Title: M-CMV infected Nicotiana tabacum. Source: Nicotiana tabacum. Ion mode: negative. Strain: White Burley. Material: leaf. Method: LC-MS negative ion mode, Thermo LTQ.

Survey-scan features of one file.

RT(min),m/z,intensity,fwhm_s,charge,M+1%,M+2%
4.30,336.8,5.9e2,4,-,-,-
4.30,399.3,2.3e3,3,1,41,-
4.30,618.5,2.0e3,2,1,41,-
4.30,280.6,9.5e2,5,-,-,-
4.30,346.2,6.9e2,4,-,-,-
4.30,524.2,6.7e2,7,-,-,-
4.30,540.5,6.6e2,9,-,-,-
4.30,339.2,5.9e2,8,-,-,-
4.31,451.3,4.1e3,2,1,33,15
4.31,250.2,1.8e3,2,-,-,-
4.31,258.6,1.1e3,5,-,-,-
4.31,388.7,1.0e3,2,-,-,-
4.31,326.1,8.2e2,10,-,-,-
4.31,679.5,6.8e2,5,-,-,-
4.31,473.4,6.7e2,18,-,-,-
4.31,478.5,6.6e2,5,-,-,-
4.31,347.3,6.4e2,12,-,-,-
4.31,396.9,6.3e2,4,-,-,-
4.31,498.8,6.1e2,4,-,-,-
4.31,412.0,5.9e2,5,-,-,-
4.32,312.6,1.0e3,12,-,-,-
4.32,212.1,9.0e2,17,-,-,-
4.32,311.3,8.3e2,14,-,-,-
4.32,563.1,7.0e2,5,-,-,-
4.32,390.4,6.8e2,8,-,-,-
4.32,430.7,6.7e2,5,-,-,-
4.32,308.7,6.6e2,3,-,-,-
4.32,606.8,6.5e2,3,-,-,-
4.32,252.2,6.2e2,5,-,-,-
4.32,268.2,6.0e2,9,-,-,-
4.32,758.5,5.9e2,4,-,-,-
4.33,111.3,3.8e3,2,-,-,-
4.33,378.9,7.3e2,6,-,-,-
4.33,194.1,6.9e2,21,-,-,-
4.33,385.1,6.0e2,10,-,-,-
4.34,206.8,1.9e3,8,-,-,-
4.34,715.2,1.5e3,2,-,-,-
4.34,282.3,9.1e2,5,-,-,-
4.34,417.9,7.9e2,8,-,-,-
4.34,272.2,7.5e2,12,-,-,-
